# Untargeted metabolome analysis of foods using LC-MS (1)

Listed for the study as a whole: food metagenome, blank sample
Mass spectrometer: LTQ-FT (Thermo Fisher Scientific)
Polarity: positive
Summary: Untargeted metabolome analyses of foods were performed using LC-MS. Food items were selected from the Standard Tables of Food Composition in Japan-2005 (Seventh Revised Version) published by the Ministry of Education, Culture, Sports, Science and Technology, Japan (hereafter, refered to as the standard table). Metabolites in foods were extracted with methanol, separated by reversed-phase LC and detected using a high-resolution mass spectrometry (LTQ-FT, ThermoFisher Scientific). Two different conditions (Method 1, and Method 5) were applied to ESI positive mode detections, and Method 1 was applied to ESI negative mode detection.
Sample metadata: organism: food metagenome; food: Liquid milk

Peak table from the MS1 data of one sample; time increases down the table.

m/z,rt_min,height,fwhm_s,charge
1251.998,43.83,6.3e4,16,-
789.149,43.83,6.2e4,13,-
694.979,43.83,6.0e4,13,-
1095.382,43.83,5.3e4,15,-
552.411,43.83,5.1e4,15,-
394.581,43.83,5.1e4,13,-
1095.258,43.83,4.1e4,13,-
735.207,43.83,3.8e4,15,-
899.675,43.83,3.8e4,17,-
819.339,43.83,3.2e4,13,-
879.860,43.83,2.9e4,15,-
1098.440,43.83,2.8e4,15,-
876.356,43.87,3.8e5,18,2
973.729,43.87,3.5e5,15,3
1123.714,43.87,2.6e5,18,-
1123.464,43.87,2.5e5,13,2
749.560,43.87,2.2e5,15,-
1284.101,43.87,2.0e5,20,-
1284.243,43.87,1.9e5,17,-
749.477,43.87,1.9e5,22,-
899.172,43.87,1.6e5,17,-
817.794,43.87,1.4e5,17,1
899.072,43.87,1.3e5,18,2
1095.070,43.87,1.1e5,16,-
1460.097,43.87,1.1e5,16,3
817.883,43.87,1.1e5,17,1
691.979,43.87,1.1e5,11,-
1252.785,43.87,9.6e4,17,-
898.870,43.87,8.5e4,15,2
817.974,43.87,8.1e4,15,1
731.049,43.87,6.5e4,22,1
752.977,43.87,6.1e4,18,-
692.056,43.87,6.0e4,22,-
1259.779,43.87,4.9e4,15,-
695.210,43.87,4.7e4,17,-
1123.215,43.87,4.6e4,17,-
1252.141,43.87,4.4e4,17,-
1259.349,43.87,4.3e4,13,-
394.588,43.87,3.7e4,13,-
882.049,43.87,3.3e4,18,-
518.461,43.87,3.2e4,35,-
1164.354,43.87,3.2e4,19,-
974.174,43.90,3.6e5,15,-
1123.840,43.90,3.0e5,15,-
817.611,43.90,2.9e5,20,-
817.429,43.90,2.3e5,18,-
749.310,43.90,1.9e5,15,3
1283.958,43.90,1.8e5,17,-
749.393,43.90,1.7e5,20,3
730.632,43.90,1.6e5,7,-
1123.340,43.90,1.1e5,18,1
817.247,43.90,1.0e5,17,-
898.972,43.90,1.0e5,20,2
878.459,43.90,8.8e4,17,-
749.808,43.90,8.2e4,15,-
690.523,43.90,7.7e4,25,-
691.746,43.90,6.5e4,18,-
818.066,43.90,5.8e4,6,1
789.168,43.90,5.6e4,13,-
552.422,43.90,4.8e4,38,-
749.894,43.90,4.8e4,18,-
998.633,43.90,4.7e4,11,3
752.728,43.90,4.1e4,20,3
900.875,43.90,4.0e4,17,-
1095.633,43.90,3.6e4,18,-
878.057,43.90,3.6e4,28,-
1104.813,43.90,3.6e4,11,-
979.941,43.90,3.4e4,20,-
1102.561,43.90,3.4e4,16,-
547.962,43.90,3.2e4,11,3
912.673,43.90,3.1e4,13,-
695.134,43.90,3.0e4,22,-
817.338,43.93,1.7e5,18,-
1283.817,43.93,1.4e5,17,1
691.901,43.93,1.1e5,15,-
998.856,43.93,9.0e4,18,-
998.743,43.93,7.1e4,20,3
934.809,43.93,5.6e4,9,3
817.156,43.93,4.1e4,11,-
1253.219,43.93,3.5e4,24,-
665.377,43.93,3.4e4,21,-
1124.215,43.96,9.7e4,20,-
798.695,43.96,7.3e4,15,-
903.915,43.96,4.1e4,19,-
394.593,43.96,3.4e4,27,-
692.287,43.96,2.9e4,18,-
814.227,43.96,2.6e4,9,-
878.263,43.99,4.6e4,17,-
750.981,43.99,4.2e4,24,-
732.221,43.99,2.7e4,9,-
798.965,43.99,2.6e4,15,-
608.323,44.02,1.7e5,11,2
904.139,44.02,9.6e4,11,-
1355.544,44.02,4.8e4,17,3
1355.370,44.02,4.0e4,15,3
748.064,44.02,3.9e4,13,-
1267.943,44.02,3.5e4,17,-
1121.340,44.02,3.4e4,13,-
904.584,44.02,3.3e4,15,-
1236.063,44.02,2.8e4,23,-
